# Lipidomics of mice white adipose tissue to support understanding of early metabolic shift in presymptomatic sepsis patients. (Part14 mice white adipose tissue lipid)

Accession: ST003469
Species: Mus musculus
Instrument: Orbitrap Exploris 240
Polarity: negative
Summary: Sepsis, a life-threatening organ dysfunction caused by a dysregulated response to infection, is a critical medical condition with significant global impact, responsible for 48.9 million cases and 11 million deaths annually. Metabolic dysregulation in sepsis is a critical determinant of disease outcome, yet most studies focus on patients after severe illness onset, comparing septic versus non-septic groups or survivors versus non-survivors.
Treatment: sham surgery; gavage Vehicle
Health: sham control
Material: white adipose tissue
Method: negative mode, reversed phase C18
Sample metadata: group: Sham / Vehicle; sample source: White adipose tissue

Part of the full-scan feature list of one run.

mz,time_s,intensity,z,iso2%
1115.212,742,4.3e5,1,98
1161.219,742,3.7e5,1,103
1232.194,742,3.1e5,1,49
1240.077,742,3.1e5,-,-
1245.073,742,2.5e5,-,-
1229.204,743,2.8e5,1,-
1242.076,744,5.3e5,1,75
1241.078,744,3.5e5,-,-
1250.106,744,2.9e5,1,-
1153.187,744,2.5e5,-,-
1252.104,745,3.6e5,1,63
1118.211,745,2.8e5,1,-
207.837,747,4.6e5,-,-
1069.129,755,2.3e5,-,-
1008.236,756,3.1e5,-,-
1009.234,757,3.4e5,-,-
1060.161,757,3.2e5,-,-
1104.139,757,2.8e5,1,-
1068.199,757,4.2e5,1,-
1039.229,758,1.0e6,1,18
964.270,758,3.9e5,-,-
1063.134,758,3.2e5,-,-
1040.091,758,7.4e5,-,-
1007.235,758,3.6e5,-,-
1131.131,758,2.7e5,1,-
1078.236,758,2.5e5,1,-
1049.123,759,1.7e6,1,24
1034.098,759,1.6e6,-,-
1064.187,759,1.5e6,1,69
1070.205,759,3.6e5,-,-
1153.023,759,2.8e5,-,-
1164.051,759,2.8e5,1,-
1061.142,759,2.7e5,-,-
963.269,760,5.3e5,-,-
1139.153,760,3.8e5,-,-
965.267,760,3.3e5,1,28
1143.139,760,2.5e5,-,-
1038.230,760,1.8e6,-,-
1062.137,760,3.0e5,-,-
1036.096,762,2.5e6,1,72
1035.099,762,1.4e6,-,-
1041.090,762,3.7e5,1,-
726.544,762,2.4e5,-,-
1162.053,762,4.3e5,1,-
832.607,763,1.0e6,1,15
1161.054,763,3.4e5,-,-
1052.172,765,3.3e5,-,-
1086.131,766,2.6e5,-,-
1053.169,767,4.2e5,-,-
1052.039,767,3.9e5,1,62
1070.093,767,3.7e5,1,107
1062.065,768,6.6e5,1,66
1051.177,768,2.8e5,-,-
1060.065,768,4.5e5,1,-
1016.197,771,1.4e6,-,-
1097.053,771,5.0e5,1,-
1018.195,771,2.3e5,-,-
1099.096,772,2.6e5,-,-
352.853,773,3.0e5,-,-
1095.056,773,1.8e6,1,-
1017.197,774,6.0e5,-,-
1115.062,774,2.3e5,1,-
1007.166,775,5.7e5,1,-
1107.084,776,2.8e5,-,-
207.837,779,4.2e5,-,-
1311.073,779,2.3e5,-,-
752.341,779,4.2e5,1,94
1140.068,780,2.6e5,-,-
205.840,781,3.7e5,-,-
1312.071,781,3.0e5,1,67
1095.210,782,2.7e5,1,-
1108.114,783,3.3e5,-,-
610.541,783,2.5e5,1,-
1057.224,784,6.2e5,1,107
1126.169,784,2.9e5,1,-
1055.093,785,5.7e5,1,-
1058.090,785,4.2e5,1,45
1110.118,785,2.6e6,1,106
1136.067,785,4.2e5,1,109
1302.043,785,3.9e5,1,-
1128.035,785,3.5e5,1,81
1152.021,786,1.4e6,1,77
1160.053,786,1.1e6,1,-
1170.081,786,4.1e5,1,88
1024.179,786,3.3e5,-,-
1240.073,786,3.1e5,1,107
1098.099,786,2.9e5,-,-
1125.173,786,2.9e5,-,-
1118.141,786,2.7e5,1,-
1124.095,786,2.4e5,-,-
1150.023,786,8.4e5,1,-
1057.091,786,6.1e5,-,-
1037.195,786,4.9e5,1,104
1214.154,786,2.5e5,-,-
1063.137,787,2.3e6,1,46
1061.139,787,1.8e6,1,-
1162.052,787,1.2e6,1,60
1090.154,787,8.5e5,1,40
1017.198,787,5.0e5,1,-
1252.103,787,4.8e5,1,69
1250.104,787,4.0e5,1,-
1260.133,787,2.8e5,1,89
1131.261,787,2.5e5,-,-
973.188,787,2.4e5,-,-
898.153,788,3.2e5,-,-
297.153,788,2.6e5,-,-
1232.197,788,7.1e5,1,56
1218.138,788,4.8e5,1,-
1352.129,788,3.4e5,-,-
1182.197,788,3.4e5,-,-
921.151,788,3.1e5,1,58
1229.204,789,1.0e6,1,-
681.512,789,7.2e5,-,-
752.341,789,7.2e5,1,106
1192.094,789,6.7e5,1,71
1290.172,789,6.4e5,1,106
1152.186,789,6.1e5,-,-
762.370,789,5.9e5,-,-
235.926,789,5.5e5,-,-
1099.195,789,5.5e5,-,-
339.199,789,4.5e5,-,-
1281.148,789,2.9e5,-,-
1042.193,789,2.8e5,-,-
1349.135,789,2.7e5,1,-
952.234,789,2.3e5,-,-
953.233,789,2.3e5,-,-
1235.143,790,1.9e6,1,-
1148.095,790,8.1e5,1,37
249.978,790,5.5e5,-,-
1211.156,790,3.2e5,-,-
1122.204,790,2.5e5,-,-
1145.091,790,1.4e6,1,103
683.172,790,1.1e6,1,-
1213.155,790,5.0e5,-,-
1216.104,791,1.2e6,-,-
1224.181,791,1.0e6,1,-
878.212,792,1.7e6,1,-
1218.105,792,1.1e6,-,-
1121.201,792,1.0e6,-,-
801.125,792,5.7e5,-,-
298.047,792,2.3e6,-,-
803.196,792,2.2e6,1,54
299.044,792,2.1e6,-,-
203.074,792,1.8e6,-,-
877.212,792,1.4e6,-,-
201.071,792,1.3e6,-,-
227.493,792,1.1e6,-,-
1133.246,792,1.1e6,-,-
1144.159,792,9.5e5,-,-
275.322,792,9.2e5,-,-
275.072,792,9.1e5,-,-
1156.191,792,8.9e5,-,-
274.822,792,7.9e5,-,-
1132.135,792,7.2e5,-,-
325.184,792,6.5e5,-,-
288.936,792,6.3e5,-,-
938.111,793,2.2e6,1,-
1098.202,793,1.2e6,-,-
1043.179,793,6.9e5,-,-
935.111,794,2.7e6,-,-
936.112,794,2.6e6,-,-
897.153,794,1.8e6,-,-
981.116,794,1.6e6,1,92
1217.107,794,1.3e6,-,-
1241.140,794,8.4e5,-,-
1105.147,794,8.2e5,-,-
891.176,794,7.6e5,-,-
921.149,794,1.5e6,1,47
1032.154,794,1.5e6,1,-
744.554,795,1.5e6,-,-
378.918,795,6.6e5,-,-
1185.124,795,5.6e5,-,-
896.154,796,2.6e6,-,-
1198.189,796,2.4e6,1,95
1221.186,796,1.9e6,1,107
1283.149,796,6.2e5,-,-
1191.159,796,2.5e6,1,51
995.076,796,1.0e6,1,68
707.528,796,4.8e5,-,-
950.165,797,1.2e6,1,61
1013.091,797,4.2e5,-,-
1012.143,797,3.6e5,-,-
1289.172,798,1.0e6,1,-
235.926,798,5.9e5,-,-
1026.242,798,4.1e5,-,-
982.224,798,2.8e5,-,-
1057.225,798,9.1e5,-,-
1215.154,798,6.9e5,-,-
440.889,798,3.2e5,-,-
1135.135,798,2.7e5,-,-
1227.179,798,2.6e5,-,-
1249.202,798,2.3e5,-,-
949.163,799,1.1e6,-,-
1058.224,799,1.0e6,1,32
1368.183,799,3.5e5,1,-
1005.168,799,2.0e6,1,27
1033.186,799,8.5e5,-,-
1293.167,799,7.3e5,1,-
1039.212,799,6.7e5,1,-
1024.179,799,5.2e5,-,-
1035.181,800,4.5e5,1,-
1213.155,801,1.1e6,-,-
1041.198,801,7.9e5,1,85
1133.230,801,4.1e5,1,92
817.644,801,2.9e5,1,-
1069.098,801,2.7e5,1,-
1296.163,801,2.7e5,-,-
1239.171,801,7.3e5,1,53
1211.156,801,7.0e5,1,-
1131.246,801,2.8e5,1,-
1233.196,802,1.1e6,1,-
1250.106,802,7.4e5,1,-
1102.193,802,3.0e5,-,-
1098.208,803,7.7e5,-,-
1182.197,803,5.8e5,-,-
1260.135,803,3.3e5,1,103
817.158,803,7.3e5,-,-
818.157,803,6.3e5,1,-
940.107,803,5.1e5,-,-
1115.056,803,3.9e5,-,-
727.107,803,3.1e5,-,-
1301.042,803,2.4e5,-,-
1313.070,804,4.2e5,1,-
1088.140,805,2.6e6,-,-
1093.148,805,1.2e6,1,68
1170.083,805,9.4e5,-,-
1252.104,805,8.5e5,1,60
1018.196,805,8.4e5,-,-
249.978,805,6.8e5,-,-
1026.304,805,6.2e5,-,-
1117.055,805,6.2e5,1,45
1133.134,805,5.4e5,-,-
1026.275,805,4.2e5,-,-
982.118,805,4.2e5,1,63
1303.040,805,3.8e5,-,-
1043.179,805,3.5e5,-,-
1118.128,805,2.9e5,-,-
877.206,805,2.3e5,-,-
1061.138,805,2.6e6,1,-
1152.024,805,1.7e6,1,57
1171.085,805,1.2e6,1,50
1242.075,805,8.0e5,1,60
1116.058,805,4.7e5,-,-
609.557,805,4.4e5,1,-
957.119,805,4.3e5,-,-
1186.134,805,2.6e5,-,-
1090.153,806,2.1e6,1,35
953.123,806,1.5e6,1,81
1150.025,806,1.1e6,1,-
1194.095,806,3.6e5,-,-
1226.183,806,3.1e5,-,-
1091.231,806,2.5e5,-,-
1160.054,807,2.1e6,1,-
843.659,807,5.5e5,-,-
778.575,807,4.0e5,-,-
1216.152,807,3.7e5,-,-
420.841,807,2.5e5,-,-
1161.143,807,2.5e5,-,-
1252.194,807,2.5e5,-,-
743.139,807,1.7e6,1,-
1019.221,807,9.7e5,1,62
206.973,807,7.6e5,-,-
833.188,807,5.4e5,1,-
1312.070,807,4.6e5,-,-
941.204,807,4.1e5,-,-
1251.287,807,3.7e5,-,-
728.108,807,3.2e5,-,-
1310.070,808,3.5e5,-,-
844.663,809,2.7e5,-,-
692.339,809,2.7e5,-,-
1175.097,810,3.0e5,-,-
1090.060,810,2.7e6,1,-
1033.184,810,2.2e6,1,78
1206.098,810,1.8e6,1,55
1151.188,810,1.7e6,-,-
1204.099,810,1.6e6,1,-
1155.186,810,1.5e6,-,-
1215.133,810,1.3e6,1,55
1214.144,810,1.0e6,-,-
1098.203,810,8.8e5,-,-
1185.183,810,8.2e5,1,70
923.151,810,7.5e5,-,-
1040.195,810,5.6e5,-,-
1183.200,810,4.3e5,1,-
1115.146,810,3.0e5,-,-
1110.117,811,2.3e6,1,68
881.140,811,1.8e6,-,-
921.149,811,1.0e6,-,-
967.323,811,7.5e5,-,-
1024.177,811,7.3e5,-,-
1241.077,811,5.4e5,-,-
1126.174,811,4.8e5,-,-
1246.077,811,3.0e5,-,-
1125.173,811,3.0e5,-,-
1123.206,811,2.7e5,-,-
1102.173,812,8.0e5,-,-
1055.091,812,5.3e5,1,96
461.116,812,5.3e5,1,-
1270.227,812,4.2e5,-,-
1042.121,813,1.9e6,-,-
1032.091,813,1.8e6,-,-
1040.122,813,1.5e6,1,-
1268.227,813,1.4e6,-,-
1034.088,813,1.2e6,-,-
1050.150,813,6.6e5,-,-
1302.042,813,4.6e5,-,-
1304.203,813,3.6e5,-,-
339.199,813,3.2e5,-,-
833.189,814,2.0e6,1,53
1278.102,814,8.1e5,1,91
728.560,814,4.9e5,-,-
851.111,814,4.6e5,-,-
1120.141,814,1.7e6,1,-
1108.117,814,1.1e6,-,-
1128.174,814,8.8e5,-,-
1119.144,814,6.6e5,-,-
849.110,814,5.4e5,-,-
1428.117,814,5.0e5,1,-
924.146,815,8.7e5,-,-
921.151,816,1.7e6,1,-
949.163,816,1.6e6,1,-
1083.187,816,1.2e6,-,-
898.151,816,8.7e5,-,-
882.139,816,8.6e5,-,-
1103.177,816,6.9e5,-,-
1071.166,816,2.5e6,1,90
1265.166,816,1.2e6,-,-
567.088,817,1.1e6,-,-
1328.195,817,8.7e5,-,-
1191.100,817,6.9e5,-,-
311.168,817,6.0e5,-,-
955.125,817,5.4e5,-,-
1175.463,818,2.6e6,-,-
1199.286,818,2.3e6,1,110
203.074,818,1.4e6,-,-
1273.204,818,1.3e6,-,-
937.109,818,1.2e6,-,-
293.827,818,9.0e5,-,-
293.328,818,8.8e5,-,-
803.196,818,6.7e5,-,-
850.110,818,5.0e5,-,-
877.210,818,2.7e6,1,51
1221.183,818,1.4e6,1,96
1325.195,818,1.3e6,-,-
1176.108,818,1.2e6,-,-
201.071,818,1.0e6,-,-
1227.206,818,9.6e5,-,-
1012.132,818,8.3e5,-,-
227.495,818,6.3e5,-,-
1254.146,819,2.6e6,1,91
1158.171,819,1.5e6,-,-
1252.145,819,1.4e6,1,-
1009.129,819,1.3e6,1,-
1132.134,819,1.2e6,1,75
1131.132,819,1.1e6,-,-
995.080,819,1.0e6,1,92
595.122,820,1.5e6,-,-
935.112,820,1.5e6,1,-
1274.205,820,1.4e6,1,-
938.108,820,9.9e5,1,-
790.145,820,5.8e5,-,-
789.145,820,5.7e5,-,-
861.183,820,2.5e6,1,61
639.127,820,1.4e6,1,-
1272.207,820,1.1e6,-,-
891.196,820,1.1e6,1,-
890.197,820,9.8e5,-,-
568.088,820,3.8e5,-,-
1151.188,821,2.3e6,1,-
1264.177,821,2.1e6,-,-
1262.180,821,1.4e6,-,-
899.647,821,8.3e5,1,-
1292.172,821,6.8e5,-,-
1182.189,821,6.3e5,-,-
1184.199,821,5.1e5,1,73
1216.134,821,4.8e5,-,-
860.205,821,4.7e5,-,-
967.634,821,2.5e5,-,-
851.110,822,2.6e5,-,-
1213.155,822,7.2e5,1,73
1131.259,822,5.9e5,1,49
1212.153,822,4.9e5,-,-
1129.260,822,4.2e5,-,-
1413.157,822,3.5e5,-,-
1263.179,823,1.7e6,-,-
1323.107,823,6.3e5,-,-
1211.154,823,3.4e5,-,-
1325.104,823,6.4e5,1,-
1145.186,823,2.3e5,1,-
1289.174,824,1.0e6,1,-
206.973,824,7.9e5,-,-
1329.195,824,6.2e5,-,-
1283.093,824,5.8e5,1,32
1011.129,825,9.8e5,-,-
1371.148,825,7.0e5,1,41
1293.168,825,4.6e5,-,-
683.527,825,4.0e5,-,-
844.651,825,3.0e5,1,-
1147.182,825,2.9e5,-,-
1385.163,825,2.8e5,-,-
